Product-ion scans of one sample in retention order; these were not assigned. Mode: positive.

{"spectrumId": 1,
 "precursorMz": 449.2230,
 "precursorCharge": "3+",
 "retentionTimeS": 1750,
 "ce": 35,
 "data": [[165.9566, 5], [286.3282, 9], [300.1750, 8], [313.1406, 7], [365.2569, 12], [394.0399, 4], [417.4434, 11], [422.1977, 13], [428.1234, 83], [437.3841, 14], [442.5434, 4], [459.7129, 6], [473.8578, 17], [474.4828, 9], [482.4673, 12], [491.4656, 24], [492.3848, 4], [508.5099, 25], [517.4924, 16], [568.1357, 8], [576.0532, 4], [577.1125, 10], [582.1346, 93], [583.0295, 7], [591.1013, 100], [599.6841, 14], [600.4963, 5], [747.5345, 10]]}

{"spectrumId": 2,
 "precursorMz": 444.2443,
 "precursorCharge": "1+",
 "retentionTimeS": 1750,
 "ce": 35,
 "data": [[244.1850, 100]]}

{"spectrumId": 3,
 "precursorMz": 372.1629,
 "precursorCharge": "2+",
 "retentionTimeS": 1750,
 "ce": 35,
 "data": [[217.0562, 10], [227.9489, 3], [245.0343, 23], [340.2984, 3], [345.3634, 11], [354.2486, 23], [363.2499, 100], [465.1177, 4], [483.1826, 4], [499.3148, 66], [596.3967, 12], [628.5145, 4]]}

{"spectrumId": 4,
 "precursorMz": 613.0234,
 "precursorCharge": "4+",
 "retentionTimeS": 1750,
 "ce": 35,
 "data": [[571.7672, 7], [598.0118, 10], [601.4144, 7], [602.3669, 3], [604.4036, 58], [668.0789, 4], [688.8040, 4], [694.4887, 6], [734.0389, 23], [761.8253, 21], [767.7597, 100], [768.6431, 5], [1865.1686, 8], [1882.1788, 5], [1900.7365, 4], [1923.2450, 3], [1928.6871, 17], [1952.6018, 4], [1954.1437, 7], [1955.3107, 3], [1957.0228, 13], [1962.7107, 3], [1967.8700, 9], [1972.4154, 5], [1977.2164, 5], [1978.0065, 88], [1988.5603, 11], [1989.4823, 3]]}

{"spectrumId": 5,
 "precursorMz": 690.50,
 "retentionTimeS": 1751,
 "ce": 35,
 "data": [[534.0206, 61], [543.1035, 31], [552.0785, 42], [560.9511, 22], [567.9417, 45], [582.8015, 100], [591.7010, 36], [600.8418, 95], [609.8983, 70], [614.5418, 30], [619.8977, 21], [623.6541, 14], [624.6053, 15], [632.8796, 82], [641.8953, 60], [646.5648, 14], [654.6293, 28], [656.9449, 24], [662.8856, 47], [663.6443, 37], [665.4360, 16], [666.8392, 28], [669.4160, 21], [670.3138, 12], [672.3595, 43], [673.0336, 78], [675.5503, 42], [678.6456, 34]]}

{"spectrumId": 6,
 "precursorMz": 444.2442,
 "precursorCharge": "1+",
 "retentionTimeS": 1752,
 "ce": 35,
 "data": [[244.1299, 100]]}

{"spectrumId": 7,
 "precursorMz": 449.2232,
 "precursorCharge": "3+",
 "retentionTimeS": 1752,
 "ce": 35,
 "data": [[166.0183, 12], [286.3011, 8], [300.3957, 10], [365.3616, 17], [388.5488, 6], [394.5600, 6], [409.3857, 3], [417.4090, 7], [422.2747, 17], [428.1712, 66], [430.9485, 6], [436.6841, 10], [437.6235, 8], [473.8979, 21], [474.7870, 4], [482.4577, 10], [491.5363, 17], [508.6789, 29], [517.3214, 13], [517.9363, 5], [576.9682, 10], [577.6888, 4], [582.1591, 72], [591.1003, 100], [591.9379, 4], [599.4864, 12], [729.5106, 3], [747.4619, 5]]}

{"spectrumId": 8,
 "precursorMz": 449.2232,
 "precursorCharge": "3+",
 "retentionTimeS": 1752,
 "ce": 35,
 "data": [[166.0739, 8], [286.4203, 8], [300.1996, 19], [300.9232, 5], [313.2985, 10], [365.3170, 17], [388.5478, 9], [417.4760, 7], [422.2384, 21], [428.1810, 92], [431.2238, 10], [437.5324, 20], [438.2506, 6], [474.1550, 18], [482.5156, 6], [491.2991, 17], [508.6379, 32], [517.6053, 32], [551.6039, 6], [560.3477, 6], [568.1014, 5], [577.1252, 13], [582.2255, 81], [583.1910, 10], [591.0973, 100], [592.2230, 21], [599.9167, 9], [747.4395, 12]]}

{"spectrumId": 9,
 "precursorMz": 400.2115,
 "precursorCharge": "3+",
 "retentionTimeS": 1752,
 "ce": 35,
 "data": [[166.0835, 11], [235.1823, 10], [253.0810, 17], [286.2855, 18], [300.2316, 29], [316.3394, 6], [335.9295, 7], [339.4349, 26], [345.3858, 96], [365.2804, 36], [379.1354, 12], [385.0292, 9], [388.3560, 8], [394.4596, 14], [409.0226, 24], [417.6141, 76], [418.4054, 17], [459.8059, 11], [473.8598, 80], [474.4678, 31], [508.5790, 99], [517.5403, 100], [526.3982, 12], [527.0305, 8], [582.4536, 12], [583.2816, 6], [599.5336, 11], [600.4818, 16]]}

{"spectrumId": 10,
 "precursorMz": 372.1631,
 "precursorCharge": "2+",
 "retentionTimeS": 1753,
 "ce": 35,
 "data": [[217.1371, 7], [245.0439, 13], [345.3825, 13], [354.1985, 24], [354.8607, 9], [363.2719, 100], [499.3252, 42], [500.3273, 7], [596.3400, 9]]}

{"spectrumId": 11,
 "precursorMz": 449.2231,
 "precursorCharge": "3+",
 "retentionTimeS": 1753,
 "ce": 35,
 "data": [[166.0950, 6], [286.4468, 8], [300.4136, 12], [313.0672, 9], [365.2579, 15], [417.3598, 10], [421.5450, 7], [422.2342, 9], [428.1358, 74], [428.8806, 6], [431.3658, 7], [437.1469, 14], [473.8404, 19], [474.4760, 6], [482.6841, 8], [491.3020, 17], [491.9331, 5], [508.3438, 20], [508.9656, 10], [517.5038, 19], [576.8906, 14], [577.5031, 7], [581.9858, 54], [582.6319, 39], [591.1127, 100], [599.6965, 10], [729.3585, 6], [747.4376, 10]]}

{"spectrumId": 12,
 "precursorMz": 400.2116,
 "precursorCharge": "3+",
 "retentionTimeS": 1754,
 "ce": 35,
 "data": [[165.9911, 9], [235.2168, 5], [253.1721, 15], [286.2391, 7], [300.3237, 26], [316.5394, 8], [336.1077, 7], [339.4041, 17], [345.4727, 54], [365.4032, 25], [379.0850, 10], [384.9698, 9], [388.3795, 6], [394.3660, 11], [409.1259, 12], [417.6653, 74], [418.3465, 7], [459.7589, 5], [466.2920, 11], [473.9100, 73], [508.4724, 100], [517.5720, 98], [526.7023, 21], [550.9899, 6], [582.6672, 9], [583.6486, 11], [599.3478, 12], [600.3881, 16]]}

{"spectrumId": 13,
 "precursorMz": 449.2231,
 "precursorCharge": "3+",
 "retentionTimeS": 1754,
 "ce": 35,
 "data": [[166.1664, 6], [286.4380, 7], [300.1925, 7], [313.2429, 5], [365.2252, 18], [388.2742, 5], [417.5884, 9], [421.2321, 4], [422.3410, 15], [428.2387, 65], [437.5432, 7], [443.2309, 9], [459.4360, 5], [473.9687, 23], [482.4906, 10], [491.4559, 20], [508.6646, 26], [517.4537, 24], [568.2657, 5], [576.9881, 8], [577.6225, 5], [582.1375, 62], [583.0660, 10], [591.1166, 100], [591.9993, 11], [599.5793, 8], [600.6830, 6], [747.3587, 7]]}

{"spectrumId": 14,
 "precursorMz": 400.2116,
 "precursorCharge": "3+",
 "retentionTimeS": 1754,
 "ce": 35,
 "data": [[166.0877, 13], [235.1524, 10], [253.0675, 17], [286.2729, 13], [300.2694, 30], [316.3303, 7], [336.0462, 6], [339.4086, 15], [345.4798, 79], [365.3188, 29], [378.9777, 6], [385.2292, 6], [388.6526, 19], [394.4404, 55], [409.0623, 24], [417.5836, 79], [418.5705, 13], [459.9253, 11], [474.0154, 87], [475.0170, 6], [508.6183, 100], [509.5111, 17], [517.5705, 75], [518.5162, 15], [526.5078, 12], [582.4587, 11], [600.4388, 10], [601.3829, 6]]}

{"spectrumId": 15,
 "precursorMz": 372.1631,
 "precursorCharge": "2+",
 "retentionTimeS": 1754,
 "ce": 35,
 "data": [[217.0781, 9], [245.0168, 22], [340.3560, 3], [345.2052, 10], [354.2233, 23], [354.8653, 4], [363.2293, 100], [398.3803, 3], [483.3155, 4], [499.3847, 53], [500.4373, 4], [596.3710, 9]]}

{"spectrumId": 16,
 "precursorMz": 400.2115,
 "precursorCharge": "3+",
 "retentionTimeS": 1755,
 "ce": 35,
 "data": [[166.0165, 11], [235.1037, 6], [253.1937, 9], [286.3513, 20], [300.2521, 28], [316.2779, 21], [329.9054, 8], [339.4528, 18], [345.3265, 83], [365.2779, 29], [366.3347, 7], [379.3303, 8], [384.9745, 9], [388.4574, 10], [394.4546, 9], [408.9228, 24], [417.6350, 72], [418.5105, 19], [459.7358, 11], [473.9290, 73], [508.5342, 100], [509.5829, 7], [517.3633, 63], [517.9713, 49], [526.4586, 14], [582.4467, 7], [599.4728, 13], [600.3502, 16]]}

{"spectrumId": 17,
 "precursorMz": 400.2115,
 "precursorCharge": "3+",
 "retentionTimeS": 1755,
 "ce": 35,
 "data": [[166.0576, 15], [235.2255, 8], [253.1206, 13], [286.3614, 15], [300.2922, 30], [316.3624, 7], [330.1090, 6], [339.3391, 19], [345.4375, 88], [351.4075, 7], [365.3600, 23], [366.2419, 7], [379.1435, 8], [385.0716, 7], [388.9522, 7], [394.3617, 39], [409.0789, 15], [417.2858, 36], [417.9065, 57], [460.1064, 12], [474.0847, 80], [508.3686, 70], [509.1357, 50], [517.5593, 100], [518.5248, 6], [526.5818, 9], [582.4545, 7], [600.4716, 13]]}

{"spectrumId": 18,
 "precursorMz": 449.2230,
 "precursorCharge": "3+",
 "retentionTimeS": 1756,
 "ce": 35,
 "data": [[166.0129, 6], [286.2189, 11], [300.3921, 8], [313.1561, 8], [365.2408, 17], [394.5066, 8], [422.0927, 16], [428.1430, 86], [431.1828, 10], [437.5768, 17], [443.1181, 6], [473.7610, 16], [474.5061, 11], [482.5388, 8], [491.4388, 25], [508.4542, 18], [509.0889, 10], [517.5514, 21], [567.9836, 8], [577.0328, 14], [582.1287, 100], [582.9561, 23], [591.0202, 93], [591.6464, 42], [599.5772, 14], [600.5546, 6], [747.4303, 7], [748.3911, 6]]}

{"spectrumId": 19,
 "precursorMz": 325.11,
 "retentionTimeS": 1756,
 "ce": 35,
 "data": [[268.1677, 100], [269.2489, 34], [271.1122, 3], [288.9429, 10], [307.1243, 9]]}

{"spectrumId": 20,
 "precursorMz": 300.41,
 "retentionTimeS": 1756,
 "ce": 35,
 "data": [[119.9313, 16], [165.9796, 30], [253.2609, 4], [259.1723, 21], [268.8787, 3], [283.1788, 3], [286.1472, 15], [289.0021, 100], [290.1763, 3]]}

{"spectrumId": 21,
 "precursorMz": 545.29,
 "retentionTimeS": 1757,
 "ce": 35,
 "data": [[215.1993, 5], [230.0952, 5], [314.1169, 4], [316.2845, 14], [331.1964, 22], [477.4301, 5], [489.4409, 4], [502.4719, 4], [518.1486, 4], [520.2162, 4], [521.7673, 3], [527.3268, 100], [528.2108, 3], [532.8798, 4], [533.6701, 3], [534.8680, 15], [535.9322, 6]]}

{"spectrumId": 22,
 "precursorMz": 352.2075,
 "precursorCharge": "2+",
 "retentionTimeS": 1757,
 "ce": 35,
 "data": [[172.9752, 15], [201.0451, 28], [334.2195, 3], [343.2735, 52], [343.9281, 5], [503.3983, 100], [504.4701, 6]]}

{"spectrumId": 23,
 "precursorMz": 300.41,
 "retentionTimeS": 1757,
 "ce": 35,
 "data": [[120.0921, 22], [166.1146, 26], [258.9472, 29], [282.1397, 5], [283.3057, 4], [289.0841, 100], [291.0994, 4], [291.7850, 16]]}

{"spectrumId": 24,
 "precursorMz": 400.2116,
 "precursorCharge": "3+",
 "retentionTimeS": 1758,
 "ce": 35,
 "data": [[166.0364, 17], [253.0957, 18], [286.3434, 14], [300.1717, 21], [300.8045, 6], [316.2690, 12], [329.9996, 9], [335.6766, 7], [339.3449, 23], [345.5086, 100], [365.2403, 30], [366.1964, 6], [385.3427, 14], [388.4052, 6], [394.3549, 41], [409.1421, 23], [417.6645, 74], [418.5526, 11], [459.9850, 8], [474.0288, 95], [503.4065, 6], [508.6105, 96], [509.4666, 10], [517.3895, 53], [518.0308, 27], [526.6479, 18], [582.3327, 7], [600.4404, 13]]}

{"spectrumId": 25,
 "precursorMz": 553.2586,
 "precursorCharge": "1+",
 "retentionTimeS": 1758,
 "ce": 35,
 "data": [[307.2874, 31], [355.1844, 10], [373.3292, 5], [509.0964, 3], [511.8972, 9], [512.5381, 4], [514.1407, 8], [515.4251, 20], [517.3026, 100], [525.1028, 5], [532.1511, 14], [534.7698, 29], [535.4222, 77], [539.3144, 6], [540.1052, 10], [540.7657, 6], [542.2316, 7], [543.6429, 6], [544.4321, 7]]}

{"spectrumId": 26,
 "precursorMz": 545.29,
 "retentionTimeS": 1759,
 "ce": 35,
 "data": [[215.0918, 5], [230.0136, 10], [316.1857, 18], [331.2369, 21], [455.3943, 4], [517.2990, 5], [518.1318, 4], [522.1047, 4], [527.3275, 100], [531.8766, 3], [536.0484, 5]]}

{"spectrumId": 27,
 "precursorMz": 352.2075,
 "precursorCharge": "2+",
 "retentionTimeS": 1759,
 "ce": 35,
 "data": [[173.0842, 22], [201.0451, 27], [343.3322, 65], [503.4040, 100], [504.3749, 7], [571.4611, 5]]}

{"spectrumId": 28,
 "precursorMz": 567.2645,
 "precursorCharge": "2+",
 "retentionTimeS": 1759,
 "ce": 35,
 "data": [[261.1437, 6], [332.2449, 7], [411.5302, 4], [444.4239, 85], [450.6649, 4], [459.5015, 100], [468.2183, 17], [468.8640, 5], [477.3918, 40], [478.0499, 6], [486.5280, 9], [523.4918, 5], [541.0715, 5], [548.3309, 6], [549.3967, 69], [551.4391, 4], [554.9771, 4], [558.4813, 76], [640.4968, 5], [659.1844, 5], [666.3643, 5], [671.0340, 9], [671.6745, 4], [675.8488, 5], [705.1059, 5], [710.7396, 4], [711.6137, 4], [929.6450, 6]]}

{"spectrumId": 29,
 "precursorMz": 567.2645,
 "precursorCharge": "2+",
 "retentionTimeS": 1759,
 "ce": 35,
 "data": [[444.5385, 65], [445.5089, 5], [457.7755, 4], [459.5306, 60], [460.4561, 11], [466.9666, 3], [468.4193, 6], [469.2874, 4], [477.6046, 48], [486.1609, 7], [486.7927, 4], [495.4850, 3], [519.4404, 3], [523.3762, 9], [549.4863, 77], [550.5655, 7], [554.7409, 5], [558.3302, 100], [558.9689, 30], [561.8682, 5], [603.6129, 3], [642.8558, 5], [671.3257, 3], [676.6456, 7], [683.6368, 4], [693.6905, 4], [873.6003, 4]]}

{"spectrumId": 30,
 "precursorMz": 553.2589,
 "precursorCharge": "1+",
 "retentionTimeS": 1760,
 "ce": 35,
 "data": [[229.1680, 6], [307.2554, 32], [337.2403, 4], [355.3913, 6], [373.2002, 4], [514.7546, 6], [517.2201, 100], [519.9911, 5], [524.5964, 6], [528.7365, 3], [531.6448, 5], [535.2039, 96], [539.2810, 18], [539.9587, 12], [540.5829, 13], [543.7731, 9]]}

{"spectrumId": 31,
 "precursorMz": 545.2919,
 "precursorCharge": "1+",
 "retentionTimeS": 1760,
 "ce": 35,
 "data": [[215.1223, 5], [230.0646, 8], [316.2508, 12], [331.2222, 20], [527.3478, 100], [535.9247, 4]]}

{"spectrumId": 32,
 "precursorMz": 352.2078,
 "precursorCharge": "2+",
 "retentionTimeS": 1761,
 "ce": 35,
 "data": [[173.0579, 14], [201.0867, 31], [334.5728, 3], [343.3407, 53], [503.4120, 100], [504.5046, 4]]}

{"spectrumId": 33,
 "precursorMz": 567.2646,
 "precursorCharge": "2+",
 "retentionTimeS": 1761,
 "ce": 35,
 "data": [[261.2211, 5], [331.2383, 5], [332.1751, 10], [424.2119, 4], [444.4661, 91], [450.3316, 7], [459.4773, 100], [468.5625, 13], [477.3416, 37], [478.0150, 9], [479.3306, 5], [486.3783, 11], [523.3836, 14], [540.4150, 5], [541.3435, 6], [548.3320, 10], [549.4283, 89], [550.3619, 4], [553.1602, 4], [554.2313, 8], [555.7026, 10], [558.3277, 81], [558.9501, 10], [626.4298, 5], [670.5163, 4], [855.4705, 4], [873.5544, 6], [929.5490, 5]]}

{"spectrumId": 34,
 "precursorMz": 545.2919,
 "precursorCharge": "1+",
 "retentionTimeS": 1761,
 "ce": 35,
 "data": [[229.9830, 8], [316.2810, 15], [317.2204, 4], [331.1898, 25], [332.1364, 7], [473.9306, 4], [527.3220, 100], [528.2974, 57], [533.9213, 4]]}

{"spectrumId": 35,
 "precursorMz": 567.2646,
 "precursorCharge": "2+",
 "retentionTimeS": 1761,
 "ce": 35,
 "data": [[424.2178, 3], [444.5421, 70], [459.4018, 43], [460.1223, 15], [468.3132, 16], [469.2145, 3], [477.5323, 39], [486.2722, 4], [486.9653, 4], [523.3095, 8], [549.2899, 31], [550.0758, 28], [558.4946, 100], [559.4995, 6], [646.9902, 4], [666.9227, 3], [669.4119, 4], [726.7579, 3], [873.5249, 3], [874.4812, 4]]}

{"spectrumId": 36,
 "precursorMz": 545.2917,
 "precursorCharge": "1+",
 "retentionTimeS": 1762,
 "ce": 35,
 "data": [[213.0652, 4], [215.2142, 5], [230.1424, 15], [303.0231, 3], [316.3168, 16], [317.2980, 7], [331.1924, 27], [332.1708, 12], [473.7443, 5], [527.3036, 100], [528.3460, 100], [533.8474, 3], [534.8398, 5]]}

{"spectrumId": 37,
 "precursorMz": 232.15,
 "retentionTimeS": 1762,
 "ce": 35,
 "data": [[172.9693, 100]]}

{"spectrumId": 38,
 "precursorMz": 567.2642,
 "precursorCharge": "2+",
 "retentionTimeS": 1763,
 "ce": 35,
 "data": [[261.1306, 4], [331.1580, 6], [332.1810, 13], [444.4823, 93], [459.4490, 98], [468.3283, 32], [477.4803, 77], [486.3290, 8], [518.6995, 4], [521.4844, 4], [522.4784, 4], [523.4727, 21], [540.7249, 6], [548.2812, 5], [549.3819, 100], [555.6292, 8], [558.4087, 88], [559.5538, 4], [640.6098, 4], [666.1728, 6], [671.8403, 5], [673.6841, 5], [676.0629, 6], [701.3110, 5], [855.4590, 6], [873.4841, 10], [929.3448, 7], [947.4738, 6]]}

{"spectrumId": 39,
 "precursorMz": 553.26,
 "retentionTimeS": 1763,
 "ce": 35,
 "data": [[307.3106, 18], [391.2388, 3], [471.2056, 5], [480.8623, 4], [482.4738, 3], [491.3691, 5], [493.1176, 3], [511.0607, 8], [511.9974, 11], [515.4899, 4], [517.3085, 100], [525.5869, 5], [534.6342, 9], [535.4183, 81], [539.9877, 11], [540.8281, 3], [543.8597, 12]]}

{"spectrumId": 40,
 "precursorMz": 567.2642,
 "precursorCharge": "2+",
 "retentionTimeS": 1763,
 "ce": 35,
 "data": [[261.1984, 4], [444.5652, 49], [445.3849, 3], [459.4650, 39], [460.5060, 4], [468.4734, 14], [477.4918, 34], [478.6180, 5], [486.4827, 7], [521.6155, 4], [523.3950, 11], [524.4323, 4], [535.0889, 4], [549.2901, 35], [549.9724, 20], [550.8237, 3], [553.9781, 5], [555.0107, 4], [558.4116, 100], [671.6483, 4], [676.3124, 6], [873.5660, 5], [929.4697, 4]]}

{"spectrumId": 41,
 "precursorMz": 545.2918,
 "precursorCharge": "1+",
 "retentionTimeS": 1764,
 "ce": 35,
 "data": [[215.0612, 4], [230.0537, 8], [316.2170, 13], [317.2854, 3], [331.1999, 25], [332.1872, 6], [527.3173, 100], [528.3271, 40]]}

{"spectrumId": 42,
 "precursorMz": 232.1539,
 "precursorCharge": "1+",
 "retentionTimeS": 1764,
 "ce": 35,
 "data": [[84.9707, 33], [173.0375, 100]]}

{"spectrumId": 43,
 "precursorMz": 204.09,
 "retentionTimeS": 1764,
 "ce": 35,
 "data": [[95.9586, 10], [113.9782, 48], [125.8903, 42], [127.0383, 8], [137.9418, 26], [143.9317, 62], [145.0471, 13], [149.8835, 4], [156.0178, 22], [162.0964, 4], [163.0111, 7], [167.9265, 100], [185.9670, 57], [187.0052, 11]]}

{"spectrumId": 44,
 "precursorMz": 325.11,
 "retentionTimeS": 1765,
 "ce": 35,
 "data": [[212.2101, 3], [268.1765, 100], [269.2421, 26], [289.0194, 4], [307.0263, 4]]}

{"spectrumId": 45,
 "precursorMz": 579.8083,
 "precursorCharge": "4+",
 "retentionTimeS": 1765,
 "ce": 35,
 "data": [[514.0429, 5], [518.5584, 7], [542.3035, 6], [546.9525, 8], [571.1240, 4], [685.1514, 23], [691.1015, 33], [716.8200, 6], [719.0709, 5], [722.9730, 8], [728.8471, 13], [1924.6075, 4], [1927.9993, 5], [1928.6617, 4], [1936.3289, 3], [1975.8137, 5], [1995.3796, 10], [1997.7786, 7], [1999.2590, 100]]}

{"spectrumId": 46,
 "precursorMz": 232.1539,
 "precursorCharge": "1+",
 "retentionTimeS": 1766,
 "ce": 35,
 "data": [[84.9066, 27], [172.9417, 100]]}

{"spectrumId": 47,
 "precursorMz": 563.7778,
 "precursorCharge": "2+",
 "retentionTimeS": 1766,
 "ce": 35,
 "data": [[244.0512, 38], [440.8786, 6], [455.9983, 5], [473.7199, 48], [474.5999, 7], [482.7155, 78], [491.0123, 5], [491.9567, 28], [497.8257, 5], [504.3257, 23], [517.2214, 8], [527.8740, 6], [536.5060, 7], [545.8398, 25], [547.5983, 5], [550.9495, 9], [551.7477, 31], [554.6612, 7], [587.8605, 7], [605.5287, 12], [623.3661, 36], [667.2343, 6], [706.4984, 5], [721.4835, 10], [729.0124, 6], [865.4864, 33], [883.4197, 100], [884.4670, 18]]}

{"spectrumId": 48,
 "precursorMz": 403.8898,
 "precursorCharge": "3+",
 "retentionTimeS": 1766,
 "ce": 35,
 "data": [[251.0011, 6], [265.6986, 16], [288.3969, 16], [331.9912, 6], [343.8703, 56], [350.0101, 62], [359.0779, 11], [385.3058, 10], [386.2237, 7], [387.3009, 44], [391.9815, 21], [392.7910, 12], [394.4057, 23], [414.5459, 13], [461.7912, 5], [479.5233, 7], [497.6801, 9], [500.7325, 8], [506.6099, 30], [515.4207, 100], [516.1706, 20], [524.3505, 52], [525.1899, 6], [582.4656, 11], [588.0971, 6], [692.3188, 5], [710.4555, 30], [823.5298, 10]]}

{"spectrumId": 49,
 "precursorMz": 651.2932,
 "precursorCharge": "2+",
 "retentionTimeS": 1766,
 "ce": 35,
 "data": [[292.1818, 8], [516.2947, 7], [519.6307, 10], [525.3741, 10], [528.4047, 23], [543.5579, 60], [552.3076, 27], [552.9199, 8], [561.3683, 91], [562.0751, 18], [570.3957, 100], [605.0432, 6], [615.5569, 12], [617.8954, 6], [623.7471, 10], [624.4097, 19], [633.3104, 69], [635.0990, 14], [638.5007, 14], [642.3133, 13], [701.6323, 10], [715.8805, 7], [735.5721, 8], [756.0453, 6], [956.4841, 7], [974.6005, 9], [986.4297, 6], [992.3875, 10]]}

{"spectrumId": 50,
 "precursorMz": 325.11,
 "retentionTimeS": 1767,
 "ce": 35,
 "data": [[162.9545, 8], [212.1927, 9], [213.2079, 6], [229.0292, 5], [258.7194, 8], [268.2477, 93], [269.1434, 100], [271.0933, 14], [279.9991, 5], [289.0369, 47], [306.9351, 16]]}

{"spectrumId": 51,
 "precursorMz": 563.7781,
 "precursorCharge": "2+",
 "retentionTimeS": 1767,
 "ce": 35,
 "data": [[244.1386, 39], [407.4577, 3], [409.8679, 3], [440.8718, 10], [455.7916, 11], [464.1204, 3], [473.7921, 68], [474.4788, 5], [481.7929, 6], [482.8566, 73], [490.9006, 7], [491.9338, 9], [504.2495, 35], [545.8799, 22], [546.5793, 3], [551.8417, 17], [554.0912, 14], [605.3174, 14], [623.3503, 32], [637.4995, 4], [667.5464, 5], [703.3953, 7], [721.5418, 17], [847.2458, 5], [865.4382, 31], [883.4578, 100], [884.5446, 10]]}

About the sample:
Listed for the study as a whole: food metagenome, blank sample
Instrument: LTQ-FT (Thermo Fisher Scientific)
Sample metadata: food: Lactic acid bacteria beverages; organism: food metagenome
Study: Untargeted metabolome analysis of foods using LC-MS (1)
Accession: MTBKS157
